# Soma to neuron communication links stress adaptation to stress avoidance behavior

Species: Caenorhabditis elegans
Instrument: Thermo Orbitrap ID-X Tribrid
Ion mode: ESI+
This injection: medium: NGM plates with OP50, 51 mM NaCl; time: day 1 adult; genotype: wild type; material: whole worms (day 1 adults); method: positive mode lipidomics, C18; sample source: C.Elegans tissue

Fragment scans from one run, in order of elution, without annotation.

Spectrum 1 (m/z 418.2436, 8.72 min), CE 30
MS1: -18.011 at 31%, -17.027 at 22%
strong (>30%): 51.3168 53.5989 54.0847 65.2289 83.7471 154.4575 411.5292

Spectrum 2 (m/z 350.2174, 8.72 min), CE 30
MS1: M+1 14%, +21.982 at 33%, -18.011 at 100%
strong (>30%): 64.1424 99.1158 99.6332 153.6061

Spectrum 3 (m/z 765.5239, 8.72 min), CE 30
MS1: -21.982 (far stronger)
strong (>30%): 184.0731
medium (5-30%): 121.1022 146.9821 419.3825 582.4598 597.4869

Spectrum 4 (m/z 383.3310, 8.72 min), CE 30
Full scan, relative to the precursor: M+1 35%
strong (>30%): 383.3299
medium (5-30%): 103.9089 222.2632 235.1302 277.0707

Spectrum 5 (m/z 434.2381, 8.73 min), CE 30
strong (>30%): 100.9438 128.0632 207.1417 302.2664

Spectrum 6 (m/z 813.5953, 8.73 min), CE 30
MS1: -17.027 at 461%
strong (>30%): 146.9816 631.4694
medium (5-30%): 86.0962 184.0737 325.2737 609.4893 631.5898 755.4576
weak (<5%): 148.9197 393.9048

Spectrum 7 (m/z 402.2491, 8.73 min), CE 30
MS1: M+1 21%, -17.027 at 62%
strong (>30%): 86.5790 93.4204 96.5960 185.7649

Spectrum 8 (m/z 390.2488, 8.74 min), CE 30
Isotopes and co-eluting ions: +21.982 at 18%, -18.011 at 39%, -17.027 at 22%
strong (>30%): 149.0231
medium (5-30%): 88.1126 106.9672 124.0508 153.0617

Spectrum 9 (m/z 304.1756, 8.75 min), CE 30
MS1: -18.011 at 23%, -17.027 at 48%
strong (>30%): 58.3478 60.6892 82.8386 237.1261 300.7493

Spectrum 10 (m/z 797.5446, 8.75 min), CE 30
strong (>30%): 184.0733
medium (5-30%): 86.0965 132.1550 146.9809 185.0765 186.0783 551.5619 567.3425

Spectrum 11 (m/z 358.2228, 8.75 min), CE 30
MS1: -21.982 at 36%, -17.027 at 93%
strong (>30%): 50.6451 70.4021 92.7548 105.2722 138.0343 222.5561 272.1218 278.4110

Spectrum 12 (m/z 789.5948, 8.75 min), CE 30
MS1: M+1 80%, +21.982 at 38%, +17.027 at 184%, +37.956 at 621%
strong (>30%): 146.9820 184.0731 607.4780
medium (5-30%): 86.0968 369.3267 718.0965 731.4660

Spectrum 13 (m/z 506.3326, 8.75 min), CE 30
strong (>30%): 110.8779 115.0312 153.9158 184.9866 188.9875 226.1337

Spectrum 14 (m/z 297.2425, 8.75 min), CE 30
strong (>30%): 100.9997 146.1099 199.7793 279.2337

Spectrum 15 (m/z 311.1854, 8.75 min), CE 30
strong (>30%): 95.9537 138.2205 149.4925 165.5005 259.3647

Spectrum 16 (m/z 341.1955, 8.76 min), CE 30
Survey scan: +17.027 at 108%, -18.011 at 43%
strong (>30%): 87.0354 154.9509 302.2960 322.2563

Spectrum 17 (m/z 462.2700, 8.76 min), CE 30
strong (>30%): 79.5304 106.9834 175.4700 279.6355 359.0277

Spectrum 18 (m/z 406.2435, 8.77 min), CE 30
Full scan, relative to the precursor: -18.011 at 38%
strong (>30%): 57.3131 62.3895 117.7153 196.7232 228.3082 233.4174 268.5704 339.3693

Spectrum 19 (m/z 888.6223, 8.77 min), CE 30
strong (>30%): 184.0731
medium (5-30%): 93.1346

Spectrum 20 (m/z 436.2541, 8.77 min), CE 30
strong (>30%): 112.4037 133.3750 149.0237 260.4167 266.3207 312.3909 432.8438

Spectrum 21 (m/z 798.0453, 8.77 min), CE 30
strong (>30%): 184.0732
medium (5-30%): 86.0967 146.9823 185.0768 186.0782 187.0807 192.1598

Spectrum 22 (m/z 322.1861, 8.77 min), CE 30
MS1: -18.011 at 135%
strong (>30%): 56.6629 56.7315 94.0755 97.3226 99.0440 279.5565 295.8895

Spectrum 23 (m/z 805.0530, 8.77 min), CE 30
strong (>30%): 184.0732
weak (<5%): 86.0964 124.9994 146.9818 185.0766

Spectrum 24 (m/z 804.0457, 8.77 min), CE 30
strong (>30%): 184.0732
medium (5-30%): 86.0963 146.9817 620.4719
weak (<5%): 124.9999 598.4947 619.4713 621.4784 631.4681 744.4702

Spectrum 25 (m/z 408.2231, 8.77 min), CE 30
strong (>30%): 92.0697 101.0591 148.1386 243.0372 349.1263

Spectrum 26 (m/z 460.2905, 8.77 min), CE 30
strong (>30%): 52.3292 55.4538 64.5523 84.8101 108.5477 159.0658 314.8533 399.3159

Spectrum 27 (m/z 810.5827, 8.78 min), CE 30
strong (>30%): 184.0732 185.0764
medium (5-30%): 86.0963 186.0779
weak (<5%): 102.0549 125.0007 146.9820 187.0811 327.2908

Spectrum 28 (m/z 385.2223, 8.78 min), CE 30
strong (>30%): 59.1210 79.1912 84.2834 194.0992 375.4180

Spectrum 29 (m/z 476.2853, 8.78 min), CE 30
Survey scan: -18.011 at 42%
strong (>30%): 64.0067 78.0740 83.9030 313.3022

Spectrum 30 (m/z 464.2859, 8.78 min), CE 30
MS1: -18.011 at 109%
strong (>30%): 90.8795 109.0640 361.9858 389.2068 424.2213

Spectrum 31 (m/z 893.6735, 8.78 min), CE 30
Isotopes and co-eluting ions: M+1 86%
strong (>30%): 102.5392 122.8048 184.0734 223.7854 320.6088

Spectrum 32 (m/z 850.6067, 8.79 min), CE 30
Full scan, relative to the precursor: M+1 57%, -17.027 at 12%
strong (>30%): 184.0732
medium (5-30%): 792.5550

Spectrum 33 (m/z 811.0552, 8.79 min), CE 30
strong (>30%): 184.0732
medium (5-30%): 86.0965 146.9819 185.0766 186.0779
weak (<5%): 124.9998 187.0813 490.3298 524.3138 611.5027 631.4713 645.4871

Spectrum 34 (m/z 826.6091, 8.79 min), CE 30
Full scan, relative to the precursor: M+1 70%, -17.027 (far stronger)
strong (>30%): 184.0733
medium (5-30%): 604.9377 792.6104
weak (<5%): 244.0816 693.1028

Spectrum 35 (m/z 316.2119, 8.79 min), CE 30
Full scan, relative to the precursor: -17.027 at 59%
strong (>30%): 50.8129 161.8740 190.8637 272.3491 316.2134

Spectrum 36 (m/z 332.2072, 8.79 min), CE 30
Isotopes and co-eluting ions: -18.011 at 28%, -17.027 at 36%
strong (>30%): 84.8829 99.0425 102.9275 263.8252

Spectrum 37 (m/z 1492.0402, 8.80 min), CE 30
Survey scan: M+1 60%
strong (>30%): 184.0730
medium (5-30%): 173.0574 215.9794 353.6716 491.4466 513.0538 776.9282 1142.5310

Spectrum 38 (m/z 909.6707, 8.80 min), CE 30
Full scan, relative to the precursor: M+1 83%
strong (>30%): 184.0734
medium (5-30%): 300.0163 301.0156 306.3082 524.3169 792.5546

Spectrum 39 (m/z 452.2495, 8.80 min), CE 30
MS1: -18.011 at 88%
strong (>30%): 66.0774 403.7000

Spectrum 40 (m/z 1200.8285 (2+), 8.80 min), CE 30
strong (>30%): 184.0737
medium (5-30%): 198.6949 328.6048 566.4950 595.0727 631.4733 815.5375 2320.0762

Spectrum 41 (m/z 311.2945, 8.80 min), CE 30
strong (>30%): 65.0416 97.8557 193.1505 201.9341

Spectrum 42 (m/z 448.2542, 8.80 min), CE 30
strong (>30%): 50.3901 70.4851 80.9057 315.9601 356.3867

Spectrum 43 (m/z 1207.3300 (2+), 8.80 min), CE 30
strong (>30%): 184.0729
medium (5-30%): 185.0767 379.7419 490.3312 524.3140 526.3241 575.2874 631.4756 632.4700 755.4615 814.5406 829.5538

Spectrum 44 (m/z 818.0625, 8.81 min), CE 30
strong (>30%): 184.0732
weak (<5%): 86.0962

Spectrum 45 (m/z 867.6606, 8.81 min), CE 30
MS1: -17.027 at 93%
strong (>30%): 184.0743 332.9393 768.0250

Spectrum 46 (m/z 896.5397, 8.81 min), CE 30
strong (>30%): 184.0750 347.1378 446.0090 631.4767 755.4619

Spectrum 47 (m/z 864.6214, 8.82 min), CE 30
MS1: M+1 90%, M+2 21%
strong (>30%): 184.0733
medium (5-30%): 806.5742
weak (<5%): 119.9146 144.1400 224.8910 487.8516 673.5329

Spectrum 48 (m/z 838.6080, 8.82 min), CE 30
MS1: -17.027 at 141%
strong (>30%): 184.0735
medium (5-30%): 120.6099 332.0206 436.8046

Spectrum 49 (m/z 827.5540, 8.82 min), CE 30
strong (>30%): 146.9815 184.0733 645.4857
medium (5-30%): 448.2465 623.5027 728.1559 769.4854

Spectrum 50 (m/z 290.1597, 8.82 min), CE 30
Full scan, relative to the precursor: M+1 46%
strong (>30%): 70.6823 87.6393 99.0649 135.6873 168.5792 169.0856

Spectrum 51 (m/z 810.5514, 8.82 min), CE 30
strong (>30%): 184.0732
medium (5-30%): 86.0961 185.0764 186.0776 187.0820
weak (<5%): 124.9996 146.9827 490.3365 524.3243 631.4659 645.4863

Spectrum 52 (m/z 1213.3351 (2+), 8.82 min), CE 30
strong (>30%): 184.0732
medium (5-30%): 356.0807 424.6788 455.2041 885.3254

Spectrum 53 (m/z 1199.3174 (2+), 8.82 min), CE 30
strong (>30%): 184.0730 631.4687
medium (5-30%): 524.3105 632.4764 755.4674 756.4618 792.5604 814.5385 815.5397 844.7502 1139.7651 1483.7042 2154.5549

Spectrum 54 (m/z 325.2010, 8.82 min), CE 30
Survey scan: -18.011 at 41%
strong (>30%): 51.8665 78.0465 99.2856 104.4050 135.0292 135.9975

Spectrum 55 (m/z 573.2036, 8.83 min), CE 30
strong (>30%): 111.1909 123.1166 163.6380 346.4613 509.5434

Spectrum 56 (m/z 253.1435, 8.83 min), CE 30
strong (>30%): 57.1142 106.3818 112.0855

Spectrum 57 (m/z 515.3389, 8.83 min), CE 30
strong (>30%): 118.8428 238.0388 358.4026 394.8625

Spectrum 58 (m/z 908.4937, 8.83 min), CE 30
strong (>30%): 184.0730 206.0162 278.8027 300.0144 381.8905 490.3340 524.3171

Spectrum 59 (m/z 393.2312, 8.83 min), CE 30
strong (>30%): 57.8983 63.7072 69.5589 125.7607 149.0246 168.0379 217.7035 238.7146

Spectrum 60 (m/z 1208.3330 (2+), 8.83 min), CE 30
strong (>30%): 184.0734 524.3187
medium (5-30%): 210.5489 490.3325 687.2011 1162.4164 2380.0356
